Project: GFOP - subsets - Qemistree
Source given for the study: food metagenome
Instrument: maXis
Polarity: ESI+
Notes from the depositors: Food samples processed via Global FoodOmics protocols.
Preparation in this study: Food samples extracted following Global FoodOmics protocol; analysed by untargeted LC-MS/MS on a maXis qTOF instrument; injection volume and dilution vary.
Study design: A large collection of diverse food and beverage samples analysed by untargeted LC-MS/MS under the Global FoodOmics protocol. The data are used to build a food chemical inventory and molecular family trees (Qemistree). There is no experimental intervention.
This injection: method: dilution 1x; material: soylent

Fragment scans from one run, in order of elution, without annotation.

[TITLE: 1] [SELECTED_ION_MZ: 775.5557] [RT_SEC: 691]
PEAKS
86.100 | 9
117.094 | 22
125.003 | 18
157.108 | 13
175.137 | 16
184.078 | 862
185.081 | 25
186.130 | 11
233.181 | 11
283.270 | 25
309.286 | 40
310.292 | 9
772.202 | 15
772.554 | 12
773.063 | 11
773.203 | 11
773.557 | 31
775.555 | 999
$$$$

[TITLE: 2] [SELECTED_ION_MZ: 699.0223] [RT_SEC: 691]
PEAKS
117.095 | 61
157.128 | 70
175.139 | 50
283.271 | 284
284.274 | 66
309.288 | 549
310.290 | 68
597.504 | 95
598.510 | 55
639.514 | 58
695.496 | 280
696.001 | 261
696.150 | 50
696.496 | 139
696.823 | 999
697.004 | 68
697.160 | 991
697.494 | 745
$$$$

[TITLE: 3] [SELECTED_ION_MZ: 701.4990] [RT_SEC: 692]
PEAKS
101.062 | 6
117.094 | 8
157.126 | 10
283.271 | 36
284.275 | 6
309.287 | 61
310.291 | 11
429.290 | 6
639.505 | 7
697.828 | 13
698.152 | 11
698.494 | 6
699.489 | 13
699.822 | 6
699.975 | 6
701.499 | 999
$$$$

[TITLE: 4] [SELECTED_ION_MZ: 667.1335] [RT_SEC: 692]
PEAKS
115.079 | 29
117.094 | 27
175.135 | 14
185.124 | 13
233.183 | 14
309.287 | 17
371.253 | 11
380.258 | 11
387.250 | 15
389.258 | 15
445.286 | 10
447.303 | 17
466.312 | 13
503.329 | 13
563.391 | 15
664.474 | 26
664.988 | 21
665.488 | 177
667.134 | 999
$$$$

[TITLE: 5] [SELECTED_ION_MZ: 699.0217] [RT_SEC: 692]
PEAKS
117.093 | 102
157.127 | 52
175.138 | 56
283.274 | 169
309.288 | 430
310.289 | 96
597.510 | 113
598.503 | 125
639.518 | 78
695.499 | 683
695.818 | 59
696.001 | 745
696.498 | 443
696.715 | 56
696.824 | 817
697.001 | 140
697.158 | 999
697.227 | 47
697.492 | 540
$$$$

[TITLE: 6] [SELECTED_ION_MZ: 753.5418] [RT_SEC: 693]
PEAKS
101.065 | 9
117.094 | 28
175.138 | 24
184.079 | 11
186.130 | 14
233.184 | 14
283.270 | 17
291.223 | 8
309.286 | 37
310.295 | 10
323.304 | 10
389.263 | 9
749.855 | 20
750.194 | 14
750.519 | 13
750.850 | 13
751.039 | 8
751.536 | 33
751.594 | 44
753.542 | 999
$$$$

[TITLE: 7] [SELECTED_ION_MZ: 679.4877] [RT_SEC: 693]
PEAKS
117.095 | 13
157.128 | 19
175.138 | 7
233.182 | 8
309.287 | 69
310.292 | 17
371.253 | 7
447.306 | 7
613.498 | 11
658.468 | 8
676.131 | 7
676.469 | 8
677.469 | 9
677.498 | 10
679.487 | 999
$$$$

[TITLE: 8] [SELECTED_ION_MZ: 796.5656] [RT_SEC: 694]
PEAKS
99.084 | 9
115.078 | 6
157.127 | 22
175.137 | 6
184.078 | 52
309.288 | 75
310.288 | 16
311.294 | 6
613.491 | 6
619.486 | 7
737.489 | 6
792.890 | 6
793.071 | 11
793.559 | 10
793.877 | 6
794.082 | 18
794.218 | 9
794.562 | 21
796.563 | 999
$$$$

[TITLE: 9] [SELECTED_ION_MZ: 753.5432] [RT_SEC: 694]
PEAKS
99.083 | 6
101.064 | 13
117.094 | 30
157.108 | 8
175.139 | 21
186.130 | 13
233.181 | 25
283.269 | 11
309.287 | 35
310.294 | 8
313.210 | 7
429.292 | 6
749.853 | 13
750.186 | 12
750.520 | 15
751.058 | 7
751.182 | 12
751.549 | 35
751.861 | 7
753.543 | 999
$$$$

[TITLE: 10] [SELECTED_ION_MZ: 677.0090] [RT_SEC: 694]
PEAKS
101.063 | 82
115.079 | 117
117.092 | 107
157.126 | 165
175.137 | 110
309.288 | 664
310.290 | 174
313.208 | 100
389.267 | 88
429.295 | 80
489.334 | 93
673.486 | 751
673.989 | 999
674.493 | 296
674.988 | 191
675.456 | 228
$$$$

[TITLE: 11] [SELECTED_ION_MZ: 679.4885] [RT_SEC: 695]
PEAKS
99.083 | 14
115.079 | 11
117.095 | 10
157.126 | 16
175.139 | 10
233.182 | 8
309.290 | 62
310.293 | 15
389.261 | 8
675.803 | 7
676.131 | 28
676.472 | 38
676.803 | 20
677.142 | 18
677.465 | 12
679.488 | 999
$$$$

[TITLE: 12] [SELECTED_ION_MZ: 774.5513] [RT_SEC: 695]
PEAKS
115.079 | 6
117.094 | 9
157.126 | 15
175.139 | 6
184.079 | 213
186.128 | 5
309.287 | 75
310.292 | 19
639.520 | 11
771.539 | 6
772.072 | 11
772.202 | 7
772.564 | 21
772.874 | 5
774.550 | 999
$$$$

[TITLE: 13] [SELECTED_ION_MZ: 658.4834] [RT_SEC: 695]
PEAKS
115.079 | 64
117.095 | 64
156.101 | 24
157.126 | 24
175.138 | 44
185.122 | 23
233.180 | 21
309.287 | 54
313.208 | 21
321.253 | 27
350.226 | 28
379.247 | 21
387.245 | 45
389.268 | 31
409.273 | 26
437.293 | 33
438.299 | 25
445.292 | 35
466.319 | 44
495.336 | 33
503.331 | 30
524.360 | 33
525.368 | 27
553.380 | 29
582.403 | 22
611.416 | 21
656.448 | 56
656.702 | 110
656.952 | 73
658.480 | 999
$$$$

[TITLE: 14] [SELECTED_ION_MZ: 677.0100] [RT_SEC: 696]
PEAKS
99.083 | 73
115.076 | 74
117.096 | 71
157.127 | 98
175.140 | 120
186.130 | 54
309.290 | 263
310.288 | 62
323.301 | 59
371.254 | 96
445.298 | 69
658.469 | 57
673.486 | 944
673.990 | 999
674.489 | 457
674.992 | 176
675.480 | 274
$$$$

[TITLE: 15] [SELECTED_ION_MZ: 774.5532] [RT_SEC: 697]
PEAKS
86.101 | 10
99.084 | 8
115.081 | 7
117.094 | 11
125.003 | 10
157.127 | 20
175.137 | 7
184.079 | 579
185.083 | 14
309.288 | 65
310.291 | 23
639.520 | 10
770.561 | 6
772.071 | 10
772.548 | 15
774.552 | 999
$$$$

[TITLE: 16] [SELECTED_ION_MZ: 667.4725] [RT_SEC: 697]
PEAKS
101.064 | 16
115.078 | 25
117.094 | 36
175.139 | 24
233.179 | 19
313.207 | 12
337.276 | 14
342.232 | 16
371.252 | 19
389.262 | 12
438.303 | 13
438.802 | 14
467.318 | 13
496.344 | 27
503.333 | 16
505.349 | 12
525.366 | 17
583.416 | 23
621.450 | 17
665.492 | 95
667.474 | 999
$$$$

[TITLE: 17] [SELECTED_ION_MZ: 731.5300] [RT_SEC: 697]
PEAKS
117.094 | 28
166.132 | 10
175.137 | 19
184.079 | 9
186.131 | 11
233.179 | 11
283.272 | 9
309.280 | 20
310.289 | 10
573.511 | 13
595.493 | 8
637.504 | 15
728.520 | 18
729.494 | 11
729.568 | 9
730.013 | 17
731.532 | 999
$$$$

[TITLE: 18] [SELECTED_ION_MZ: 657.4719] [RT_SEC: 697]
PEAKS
115.081 | 27
117.096 | 35
157.128 | 32
175.139 | 29
309.290 | 50
310.297 | 19
331.219 | 21
341.315 | 35
371.243 | 22
389.263 | 30
409.278 | 18
437.792 | 27
438.313 | 21
445.291 | 19
447.298 | 24
466.321 | 28
496.340 | 22
496.855 | 20
554.393 | 26
655.464 | 41
657.473 | 999
$$$$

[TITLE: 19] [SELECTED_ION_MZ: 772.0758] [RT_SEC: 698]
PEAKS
115.079 | 15
117.092 | 14
125.000 | 20
157.127 | 57
175.138 | 36
184.079 | 999
185.080 | 46
309.288 | 84
310.292 | 48
597.503 | 29
639.517 | 19
768.043 | 97
768.549 | 344
769.051 | 201
769.202 | 23
769.554 | 175
769.758 | 16
769.872 | 42
770.064 | 151
770.213 | 62
770.284 | 21
770.552 | 76
772.072 | 33
$$$$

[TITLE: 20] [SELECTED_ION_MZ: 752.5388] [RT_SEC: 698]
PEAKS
99.084 | 5
101.060 | 6
157.128 | 23
175.141 | 8
184.079 | 13
309.289 | 60
310.291 | 16
597.496 | 7
599.516 | 9
748.768 | 6
749.524 | 13
749.860 | 15
750.061 | 7
750.192 | 15
750.530 | 17
750.861 | 7
752.537 | 999
$$$$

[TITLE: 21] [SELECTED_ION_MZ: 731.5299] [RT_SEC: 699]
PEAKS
108.089 | 7
115.077 | 6
117.096 | 22
157.109 | 7
175.134 | 18
186.129 | 12
233.181 | 13
309.289 | 45
310.293 | 12
313.208 | 11
321.290 | 7
371.256 | 6
389.263 | 8
429.301 | 6
595.489 | 6
693.468 | 6
728.176 | 8
728.513 | 11
729.032 | 11
729.531 | 24
731.529 | 999
$$$$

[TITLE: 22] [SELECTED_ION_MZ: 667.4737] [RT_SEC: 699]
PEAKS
115.078 | 11
117.094 | 28
175.138 | 17
186.129 | 24
233.183 | 14
244.172 | 10
371.256 | 11
387.246 | 10
389.260 | 21
409.272 | 19
438.299 | 9
447.307 | 24
467.330 | 15
487.340 | 11
496.343 | 16
505.349 | 16
525.372 | 9
621.431 | 9
665.485 | 47
665.795 | 25
667.472 | 999
$$$$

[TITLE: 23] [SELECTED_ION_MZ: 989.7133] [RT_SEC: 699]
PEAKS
99.085 | 11
115.078 | 12
117.094 | 34
157.130 | 8
175.140 | 34
186.128 | 25
215.153 | 17
233.182 | 32
244.171 | 7
273.194 | 13
291.228 | 9
313.204 | 6
331.220 | 10
371.254 | 6
389.263 | 11
447.303 | 12
505.351 | 16
561.379 | 6
563.394 | 10
621.433 | 10
622.437 | 6
679.480 | 12
737.508 | 10
795.572 | 6
853.601 | 6
909.632 | 6
969.707 | 7
985.717 | 7
985.759 | 9
986.174 | 10
986.224 | 13
986.694 | 41
987.195 | 64
987.692 | 29
988.197 | 32
989.713 | 999
$$$$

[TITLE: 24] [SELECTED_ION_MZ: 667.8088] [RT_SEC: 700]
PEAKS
115.079 | 9
117.094 | 26
157.110 | 10
175.137 | 17
186.129 | 12
233.182 | 10
313.208 | 9
371.252 | 11
380.256 | 14
389.264 | 21
409.278 | 10
438.300 | 11
447.311 | 16
467.322 | 13
496.342 | 15
505.348 | 11
525.367 | 12
563.393 | 10
583.413 | 11
621.433 | 12
665.462 | 38
665.791 | 34
665.990 | 11
666.128 | 31
667.807 | 999
$$$$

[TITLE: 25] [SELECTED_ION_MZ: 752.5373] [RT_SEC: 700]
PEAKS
99.083 | 8
115.079 | 5
157.127 | 11
175.138 | 5
309.288 | 58
310.294 | 12
749.012 | 7
749.525 | 13
749.858 | 11
750.046 | 6
750.196 | 18
750.530 | 20
750.861 | 12
752.538 | 999
$$$$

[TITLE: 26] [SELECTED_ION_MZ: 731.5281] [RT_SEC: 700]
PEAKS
101.064 | 6
117.094 | 22
157.109 | 9
157.125 | 10
175.138 | 12
186.129 | 7
309.288 | 42
310.292 | 11
389.266 | 8
429.293 | 8
728.514 | 17
728.849 | 10
729.030 | 12
729.174 | 13
729.511 | 19
729.841 | 13
730.012 | 9
731.528 | 999
$$$$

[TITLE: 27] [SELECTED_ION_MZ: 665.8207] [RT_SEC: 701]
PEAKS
117.095 | 650
157.108 | 362
175.137 | 622
186.130 | 500
233.183 | 327
313.208 | 600
331.218 | 456
371.254 | 417
380.255 | 396
389.262 | 695
409.280 | 428
438.301 | 499
447.306 | 999
467.322 | 502
467.823 | 360
496.345 | 524
505.351 | 628
525.364 | 484
554.388 | 388
563.393 | 368
583.412 | 443
612.429 | 420
621.435 | 476
662.464 | 436
$$$$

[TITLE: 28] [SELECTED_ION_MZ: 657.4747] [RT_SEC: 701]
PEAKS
117.095 | 144
175.136 | 85
186.131 | 61
233.182 | 90
309.290 | 54
313.208 | 95
319.231 | 62
331.217 | 46
342.232 | 68
351.235 | 53
371.250 | 46
380.258 | 65
389.264 | 102
400.273 | 47
409.280 | 86
438.300 | 113
438.800 | 48
447.305 | 142
467.321 | 104
487.338 | 56
496.344 | 123
496.838 | 48
505.347 | 70
525.363 | 88
525.866 | 54
554.394 | 110
554.887 | 53
583.409 | 50
655.457 | 100
657.474 | 999
$$$$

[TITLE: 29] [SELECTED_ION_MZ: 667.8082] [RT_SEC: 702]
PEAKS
117.095 | 19
157.110 | 8
175.139 | 10
186.130 | 13
233.180 | 11
313.210 | 15
331.224 | 8
351.237 | 8
371.250 | 9
380.256 | 14
389.263 | 20
409.279 | 11
438.301 | 14
447.308 | 21
467.329 | 11
496.347 | 11
505.354 | 12
525.366 | 13
554.390 | 8
554.889 | 8
563.393 | 9
612.429 | 11
621.437 | 9
665.459 | 31
665.793 | 30
666.127 | 22
667.809 | 999
$$$$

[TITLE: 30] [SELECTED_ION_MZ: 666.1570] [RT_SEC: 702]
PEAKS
117.095 | 687
157.108 | 364
175.139 | 820
186.129 | 468
215.152 | 361
233.183 | 629
313.205 | 524
380.260 | 340
389.265 | 715
409.281 | 702
438.300 | 763
447.308 | 999
467.326 | 770
496.347 | 455
496.847 | 502
505.349 | 667
525.368 | 392
554.388 | 495
563.393 | 495
583.410 | 525
612.434 | 446
621.436 | 641
662.800 | 383
$$$$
